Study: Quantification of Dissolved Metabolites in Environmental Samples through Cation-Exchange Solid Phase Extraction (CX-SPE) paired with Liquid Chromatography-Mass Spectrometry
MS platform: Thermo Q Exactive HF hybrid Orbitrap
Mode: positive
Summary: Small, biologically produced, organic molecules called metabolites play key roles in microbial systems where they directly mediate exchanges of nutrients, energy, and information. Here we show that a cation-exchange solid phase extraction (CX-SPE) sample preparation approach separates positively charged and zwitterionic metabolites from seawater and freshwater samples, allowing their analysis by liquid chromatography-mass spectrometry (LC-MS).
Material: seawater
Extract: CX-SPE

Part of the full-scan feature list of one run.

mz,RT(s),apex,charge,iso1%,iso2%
93.034,525,2.1e4,-,-,-
175.108,525,2.0e4,-,-,-
252.025,525,2.0e4,-,-,-
243.134,525,1.9e4,-,-,-
289.176,525,1.5e4,-,-,-
236.149,526,4.9e4,-,-,-
138.028,526,1.9e4,-,-,-
152.071,526,1.8e4,-,-,-
397.398,526,1.8e4,-,-,-
563.079,526,1.5e4,-,-,-
340.123,527,5.8e4,-,-,-
140.057,527,2.2e4,-,-,-
100.040,527,1.6e4,-,-,-
394.234,527,1.4e4,-,-,-
200.112,528,1.9e4,-,-,-
215.088,528,1.9e4,-,-,-
169.097,528,1.8e4,-,-,-
154.087,528,1.8e4,-,-,-
120.081,528,1.6e4,-,-,-
398.579,528,1.5e4,-,-,-
180.102,529,5.9e4,-,-,-
606.141,529,3.9e4,-,-,-
92.071,529,2.5e4,-,-,-
96.058,529,2.2e4,-,-,-
106.053,530,4.7e4,-,-,-
165.058,530,3.3e4,-,-,-
77.043,530,1.9e4,-,-,-
105.034,530,1.7e4,-,-,-
135.017,531,6.4e4,-,-,-
395.053,531,5.2e4,-,-,-
224.100,531,2.6e4,-,-,-
256.107,531,2.1e4,-,-,-
420.107,531,1.9e4,-,-,-
136.994,531,1.5e4,-,-,-
85.040,531,1.5e4,-,-,-
183.101,531,1.5e4,-,-,-
123.085,531,7.0e4,-,-,-
462.143,531,2.9e4,-,-,-
302.306,531,2.0e4,-,-,-
109.102,531,1.9e4,-,-,-
105.045,532,8.7e4,-,-,-
166.086,532,3.2e4,-,-,-
168.066,532,1.6e4,-,-,-
181.033,533,5.0e4,-,-,-
319.055,533,2.0e4,-,-,-
171.076,533,1.6e4,-,-,-
97.065,533,1.6e4,-,-,-
272.152,533,1.4e4,-,-,-
183.965,534,5.9e4,-,-,-
184.170,534,3.0e4,-,-,-
412.993,534,2.0e4,-,-,-
313.996,534,1.8e4,-,-,-
496.221,534,1.7e4,-,-,-
179.118,534,1.6e4,-,-,-
132.056,534,1.5e4,-,-,-
78.956,535,2.7e4,-,-,-
140.034,535,2.2e4,-,-,-
102.055,536,2.0e4,-,-,-
227.175,536,1.9e4,-,-,-
82.053,536,1.5e4,-,-,-
106.053,537,5.7e4,-,-,-
467.147,537,5.6e4,-,-,-
142.123,537,2.0e4,-,-,-
275.104,537,1.8e4,-,-,-
372.961,537,1.6e4,-,-,-
368.601,538,3.3e4,-,-,-
317.171,538,2.5e4,-,-,-
88.022,538,2.2e4,-,-,-
485.135,538,2.1e4,-,-,-
123.081,538,2.1e4,-,-,-
235.913,538,1.9e4,-,-,-
266.173,538,1.9e4,-,-,-
136.022,539,5.3e4,-,-,-
354.337,539,2.2e4,-,-,-
148.112,540,1.9e4,-,-,-
182.081,541,3.6e4,-,-,-
176.140,542,1.0e5,-,-,-
244.119,542,1.0e5,-,-,-
252.145,542,9.1e4,-,-,-
245.151,542,9.0e4,-,-,-
215.103,542,8.4e4,-,-,-
412.390,542,8.0e4,-,-,-
88.051,542,7.7e4,-,-,-
174.087,542,7.4e4,-,-,-
279.158,542,6.6e4,-,-,-
173.092,542,6.4e4,-,-,-
157.134,542,5.5e4,-,-,-
227.226,542,5.3e4,-,-,-
114.055,542,5.1e4,-,-,-
162.113,542,5.1e4,-,-,-
123.056,543,1.0e5,-,-,-
138.055,543,1.0e5,-,-,-
228.124,543,9.9e4,-,-,-
420.121,543,9.3e4,-,-,-
96.045,543,9.2e4,-,-,-
121.076,543,9.1e4,-,-,-
105.045,543,9.0e4,-,-,-
166.975,543,8.7e4,-,-,-
239.150,543,8.7e4,-,-,-
137.071,543,8.5e4,-,-,-
217.108,543,8.2e4,-,-,-
137.107,543,8.0e4,-,-,-
130.086,543,7.3e4,-,-,-
284.161,543,5.6e4,-,-,-
148.097,543,5.6e4,-,-,-
161.092,543,5.5e4,-,-,-
316.188,543,5.4e4,-,-,-
144.928,544,3.3e4,-,-,-
427.155,544,2.0e4,-,-,-
352.047,545,3.1e4,-,-,-
474.646,545,3.0e4,-,-,-
224.100,545,2.5e4,-,-,-
92.071,545,2.2e4,-,-,-
411.261,545,2.1e4,-,-,-
504.123,546,6.2e4,-,-,-
216.095,546,3.0e4,-,-,-
229.082,546,2.9e4,-,-,-
314.018,546,2.9e4,-,-,-
142.123,546,2.1e4,-,-,-
281.150,546,2.0e4,-,-,-
217.089,546,1.9e4,-,-,-
232.137,546,1.5e4,-,-,-
421.048,546,1.5e4,-,-,-
464.993,547,5.1e4,-,-,-
503.625,547,2.0e4,-,-,-
96.058,547,1.9e4,-,-,-
275.278,547,1.8e4,-,-,-
416.373,547,1.8e4,-,-,-
96.078,547,1.6e4,-,-,-
105.045,548,9.3e4,-,-,-
505.120,548,7.7e4,1,25,-
563.080,548,5.9e4,-,-,-
113.046,548,2.0e4,-,-,-
180.102,548,1.8e4,-,-,-
109.102,548,1.7e4,-,-,-
140.034,548,1.6e4,-,-,-
318.300,548,1.5e4,-,-,-
579.688,549,3.2e4,-,-,-
140.959,549,2.9e4,-,-,-
401.248,549,2.6e4,-,-,-
227.139,549,2.4e4,-,-,-
448.193,549,2.2e4,-,-,-
198.149,549,2.0e4,-,-,-
112.040,549,2.0e4,-,-,-
79.042,549,1.9e4,-,-,-
122.060,549,1.9e4,-,-,-
269.035,549,1.8e4,-,-,-
170.027,550,1.6e4,-,-,-
592.059,550,1.5e4,-,-,-
136.022,551,5.0e4,-,-,-
302.305,551,1.9e4,-,-,-
198.186,551,1.8e4,-,-,-
620.040,551,1.8e4,-,-,-
224.128,552,1.1e5,-,-,-
533.102,552,4.4e4,-,-,-
380.174,552,2.5e4,-,-,-
185.165,552,1.9e4,-,-,-
285.183,552,1.8e4,-,-,-
562.082,553,3.2e4,-,-,-
298.176,553,1.5e4,-,-,-
369.599,554,5.2e4,-,-,-
619.041,554,3.9e4,-,-,-
532.103,554,3.0e4,-,-,-
289.176,554,2.6e4,-,-,-
210.113,554,2.3e4,-,-,-
623.035,554,1.7e4,-,-,-
368.601,555,7.5e4,-,-,-
106.053,555,5.5e4,-,-,-
467.909,555,3.8e4,-,-,-
293.039,555,2.9e4,-,-,-
209.154,555,2.3e4,-,-,-
224.092,555,1.7e4,-,-,-
154.050,555,1.6e4,-,-,-
105.045,556,8.9e4,-,-,-
561.083,556,7.6e4,-,-,-
397.580,556,5.7e4,-,-,-
398.579,556,4.9e4,-,-,-
102.055,556,3.3e4,-,-,-
154.087,556,2.8e4,-,-,-
525.867,556,2.7e4,-,-,-
485.516,556,2.7e4,-,-,-
74.024,556,1.7e4,-,-,-
426.559,557,4.2e4,-,-,-
308.010,557,3.6e4,-,-,-
166.053,557,3.5e4,-,-,-
455.539,557,2.8e4,-,-,-
424.124,557,2.3e4,-,-,-
312.041,557,2.2e4,-,-,-
402.142,557,2.2e4,-,-,-
84.045,557,2.2e4,-,-,-
353.207,557,2.1e4,-,-,-
457.535,557,2.1e4,-,-,-
579.277,557,2.0e4,-,-,-
213.060,557,1.9e4,-,-,-
132.056,557,1.8e4,-,-,-
427.557,558,4.5e4,-,-,-
456.537,558,3.2e4,-,-,-
380.160,558,3.1e4,-,-,-
465.912,558,3.0e4,-,-,-
75.097,558,2.6e4,-,-,-
98.985,558,2.6e4,-,-,-
411.947,558,2.6e4,-,-,-
124.112,558,2.5e4,-,-,-
469.705,558,2.5e4,-,-,-
113.060,558,2.4e4,-,-,-
78.113,558,2.2e4,-,-,-
187.144,558,2.2e4,-,-,-
229.199,558,2.2e4,-,-,-
173.092,558,1.7e4,-,-,-
213.036,558,1.7e4,-,-,-
179.064,558,1.6e4,-,-,-
247.166,558,1.5e4,-,-,-
409.950,559,7.7e4,-,-,-
407.953,559,6.7e4,-,-,-
431.148,559,4.0e4,-,-,-
120.096,559,3.0e4,-,-,-
353.988,559,2.3e4,-,-,-
175.108,559,2.3e4,-,-,-
227.175,559,2.2e4,-,-,-
78.046,559,1.9e4,-,-,-
527.864,559,1.9e4,-,-,-
215.088,559,1.8e4,-,-,-
564.080,559,1.5e4,-,-,-
133.063,560,2.6e4,-,-,-
532.721,560,2.1e4,-,-,-
327.158,560,2.0e4,-,-,-
220.133,560,1.9e4,-,-,-
193.002,560,1.9e4,-,-,-
486.515,560,1.9e4,-,-,-
469.906,560,1.8e4,-,-,-
251.985,560,1.8e4,-,-,-
351.991,560,1.1e5,-,-,-
76.103,560,8.2e4,-,-,-
373.095,560,7.2e4,-,-,-
113.035,560,4.9e4,-,-,-
709.073,560,4.3e4,-,-,-
333.196,560,3.7e4,-,-,-
718.022,560,2.8e4,-,-,-
720.020,560,2.7e4,-,-,-
252.138,560,2.5e4,-,-,-
496.221,560,2.0e4,-,-,-
523.870,560,1.6e4,-,-,-
201.092,560,1.5e4,-,-,-
713.068,561,1.1e5,-,-,-
715.065,561,9.7e4,-,-,-
711.071,561,8.8e4,-,-,-
118.117,561,6.7e4,-,-,-
717.061,561,6.4e4,-,-,-
338.050,561,3.7e4,-,-,-
716.025,561,2.9e4,-,-,-
343.006,561,2.7e4,-,-,-
135.044,561,2.3e4,-,-,-
118.111,561,2.3e4,-,-,-
336.053,561,2.3e4,-,-,-
173.071,561,1.8e4,-,-,-
719.058,561,1.7e4,-,-,-
212.324,561,1.7e4,-,-,-
138.066,563,1.1e5,-,-,-
139.087,563,1.1e5,-,-,-
108.056,563,9.1e4,-,-,-
232.119,563,8.4e4,-,-,-
153.077,563,8.3e4,-,-,-
125.090,563,8.2e4,-,-,-
143.118,563,8.2e4,-,-,-
123.092,563,7.9e4,-,-,-
96.056,563,7.7e4,-,-,-
144.077,563,7.7e4,-,-,-
76.076,563,7.7e4,-,-,-
139.123,563,7.5e4,-,-,-
180.113,563,6.9e4,-,-,-
184.108,563,6.8e4,-,-,-
134.071,563,6.7e4,-,-,-
189.114,563,6.6e4,-,-,-
168.077,563,6.4e4,-,-,-
176.093,563,6.2e4,-,-,-
188.093,563,6.1e4,-,-,-
123.055,563,5.4e4,-,-,-
162.103,563,5.4e4,-,-,-
89.035,563,5.2e4,-,-,-
174.087,563,5.2e4,-,-,-
86.072,563,4.7e4,-,-,-
100.040,563,4.1e4,-,-,-
138.055,563,3.9e4,-,-,-
233.113,563,3.7e4,-,-,-
68.050,563,3.5e4,-,-,-
157.134,563,2.8e4,-,-,-
96.081,563,2.8e4,-,-,-
227.223,563,2.5e4,-,-,-
201.087,563,2.4e4,-,-,-
166.086,563,2.2e4,-,-,-
158.118,563,2.1e4,-,-,-
202.108,564,1.1e5,-,-,-
207.124,564,7.7e4,-,-,-
229.119,564,4.9e4,-,-,-
621.038,564,4.1e4,-,-,-
137.107,564,4.0e4,-,-,-
169.097,564,4.0e4,-,-,-
212.901,564,3.6e4,-,-,-
217.107,564,3.0e4,-,-,-
128.071,564,2.9e4,-,-,-
255.135,564,2.9e4,-,-,-
532.104,564,2.8e4,-,-,-
226.108,564,2.6e4,-,-,-
121.076,564,2.5e4,-,-,-
227.226,564,2.5e4,-,-,-
107.071,564,2.4e4,-,-,-
147.076,564,2.2e4,-,-,-
475.705,564,2.1e4,-,-,-
111.081,565,1.5e4,-,-,-
521.217,566,2.9e4,-,-,-
317.171,566,2.5e4,-,-,-
113.060,567,2.1e4,-,-,-
210.113,567,2.0e4,-,-,-
113.046,567,1.6e4,-,-,-
464.993,568,3.9e4,-,-,-
158.081,568,2.5e4,-,-,-
503.625,568,2.1e4,-,-,-
61.042,568,1.5e4,-,-,-
227.175,569,2.2e4,-,-,-
561.209,569,1.8e4,-,-,-
416.374,569,1.7e4,-,-,-
105.074,570,5.9e4,-,-,-
133.064,570,2.7e4,-,-,-
461.139,571,9.5e4,-,-,-
466.991,571,3.0e4,-,-,-
180.102,571,2.2e4,-,-,-
108.045,571,2.1e4,-,-,-
272.153,571,2.0e4,-,-,-
158.096,571,1.6e4,-,-,-
289.176,571,1.5e4,-,-,-
112.062,572,5.8e4,-,-,-
136.022,572,5.4e4,-,-,-
96.056,572,5.2e4,-,-,-
340.619,572,3.4e4,-,-,-
232.062,572,3.2e4,-,-,-
91.095,572,2.8e4,-,-,-
302.305,572,2.3e4,-,-,-
97.051,572,1.7e4,-,-,-
318.301,572,1.5e4,-,-,-
445.667,573,3.8e4,-,-,-
384.221,573,3.3e4,-,-,-
550.709,573,3.3e4,-,-,-
456.156,573,2.7e4,-,-,-
122.060,573,2.0e4,-,-,-
148.112,573,2.0e4,-,-,-
580.687,573,1.9e4,-,-,-
144.081,573,1.8e4,-,-,-
298.176,573,1.5e4,-,-,-
153.074,573,1.5e4,-,-,-
411.261,573,1.5e4,-,-,-
353.936,574,6.9e4,-,-,-
106.066,574,2.2e4,-,-,-
91.042,574,1.9e4,-,-,-
120.081,574,1.7e4,-,-,-
442.274,575,2.7e4,-,-,-
416.216,575,2.5e4,-,-,-
208.119,575,2.3e4,-,-,-
452.322,575,1.9e4,-,-,-
93.034,575,1.8e4,-,-,-
141.066,575,1.6e4,-,-,-
152.071,576,3.7e4,-,-,-
421.173,576,2.5e4,-,-,-
202.180,576,1.8e4,-,-,-
77.039,576,1.5e4,-,-,-
217.089,576,2.2e4,-,-,-
462.143,576,2.1e4,-,-,-
448.164,576,2.0e4,-,-,-
217.118,576,1.9e4,-,-,-
143.081,577,7.6e4,-,-,-
252.138,577,2.2e4,-,-,-
229.199,577,1.9e4,-,-,-
194.129,577,1.6e4,-,-,-
139.098,577,1.6e4,-,-,-
312.276,578,2.8e4,-,-,-
379.592,578,2.5e4,-,-,-
275.104,578,2.0e4,-,-,-
249.124,578,1.8e4,-,-,-
313.996,578,1.7e4,-,-,-
70.041,579,2.3e4,-,-,-
168.946,579,2.1e4,-,-,-
88.022,579,1.9e4,-,-,-
123.081,579,1.9e4,-,-,-
180.045,579,1.9e4,-,-,-
97.040,580,5.2e4,-,-,-
143.045,580,3.4e4,-,-,-
159.031,580,2.0e4,-,-,-
463.136,580,1.8e4,-,-,-
315.301,580,1.5e4,-,-,-
156.991,580,1.4e4,-,-,-
434.039,581,1.8e4,-,-,-
137.107,581,1.7e4,-,-,-
106.053,582,4.2e4,-,-,-
84.045,582,2.6e4,-,-,-
195.113,582,1.7e4,-,-,-
413.988,583,9.3e4,-,-,-
165.066,583,2.9e4,-,-,-
722.510,583,2.3e4,-,-,-
335.158,583,1.9e4,-,-,-
272.152,583,1.8e4,-,-,-
456.027,584,8.8e4,-,-,-
